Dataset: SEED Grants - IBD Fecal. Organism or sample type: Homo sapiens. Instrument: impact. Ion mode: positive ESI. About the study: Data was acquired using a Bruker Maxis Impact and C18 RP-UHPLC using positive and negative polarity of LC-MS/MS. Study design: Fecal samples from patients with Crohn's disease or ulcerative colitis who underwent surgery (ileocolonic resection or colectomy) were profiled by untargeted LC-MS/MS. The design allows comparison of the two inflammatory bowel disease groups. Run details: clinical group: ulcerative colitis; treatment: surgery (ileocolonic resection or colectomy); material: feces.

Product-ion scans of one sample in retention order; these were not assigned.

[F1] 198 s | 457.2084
113.0710 69
155.0909 97
156.0761 148
173.0993 209
223.0743 58
225.0902 352
285.1107 79
332.2184 53
398.1690 64
415.2961 72
439.1938 136
440.1829 53
457.2071 999

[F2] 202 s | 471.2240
98.0607 143
114.1016 89
115.0847 124
131.1295 37
157.1065 524
158.1093 62
223.0735 120
253.0856 59
255.1001 626
256.1054 119
295.0945 54
297.1101 453
298.1120 110
313.1052 46
315.1227 289
316.1241 54
341.1030 43
471.2243 999

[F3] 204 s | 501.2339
98.0596 95
115.0867 94
131.1272 58
157.1079 707
158.1128 63
253.0869 68
285.1107 328
286.1166 58
309.1111 59
313.1075 52
325.1071 52
327.1224 452
328.1197 76
343.1179 58
345.1321 260
346.1376 65
371.1128 81
501.2336 999

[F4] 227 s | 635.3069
343.1645 999
344.1675 238
345.1716 36
466.2359 29
467.2392 83
510.2251 55
511.2291 60
635.3080 148

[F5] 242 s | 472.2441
124.0737 68
138.0887 33
140.0694 34
168.0647 95
180.1009 999
181.1041 78
303.1668 145
304.1740 40
343.1629 52
345.1825 46
347.1615 239
348.1619 70
469.3113 45

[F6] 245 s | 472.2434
124.0741 52
138.0955 39
168.0623 58
180.1014 999
181.1018 135
261.1086 40
303.1707 72
347.1584 124
348.1650 38
469.3209 37

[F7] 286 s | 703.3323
343.1637 256
344.1696 69
381.1397 104
411.1538 43
453.1652 419
454.1709 390
455.1793 482
456.1866 131
457.1939 34
458.2047 80
466.2302 56
578.2500 999
579.2547 470
580.2653 82
591.3186 168
592.3138 49
593.3325 54
703.3367 532

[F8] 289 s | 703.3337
343.1647 67
344.1709 69
381.1455 105
382.1540 30
411.1520 40
437.1713 24
441.1664 36
453.1660 469
454.1709 453
455.1800 471
456.1862 145
458.2083 30
578.2499 999
579.2546 370
580.2545 83
591.3200 39
593.3320 50
703.3350 405

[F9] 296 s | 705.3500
290.0997 236
291.1056 84
292.1166 296
343.1609 84
413.1691 71
415.1841 135
437.1695 84
453.1617 164
454.1715 151
455.1775 585
456.1877 373
457.1882 101
578.2468 241
580.2663 999
581.2687 397
582.2713 87
703.3326 103
705.3483 460

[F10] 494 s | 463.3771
149.0983 119
163.1087 97
165.0891 999
166.0964 64
177.0888 156
177.1270 76
191.1048 183
203.1066 117
205.1197 210
206.1243 91
216.1167 55
219.1325 77
231.1353 105
303.2348 54
345.2777 56
427.3576 232
428.3588 59

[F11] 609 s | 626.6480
190.8999 103
393.9665 46
394.9730 37
414.9795 51
415.9665 37
456.9894 38
476.0020 44
477.0074 35
477.9943 53
478.9877 68
540.0057 65
541.0109 124
542.0085 105
559.0176 62
622.0287 72
623.0338 999
624.0341 816
625.0300 90

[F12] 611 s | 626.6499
190.9008 82
331.9535 33
393.9681 52
414.9779 27
456.9895 37
457.9840 27
476.9914 33
478.9893 46
479.9910 41
540.0049 51
541.0086 141
542.0219 56
559.0182 61
560.0159 33
622.0309 64
623.0312 999
624.0319 705
625.0299 97

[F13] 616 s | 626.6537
190.9021 65
329.9575 22
331.9526 24
351.9673 21
477.0004 52
477.9934 34
478.9920 48
479.9944 33
540.0124 29
541.0067 125
542.0114 58
559.0222 63
560.0244 29
622.0272 53
623.0298 999
624.0329 689
625.0361 98
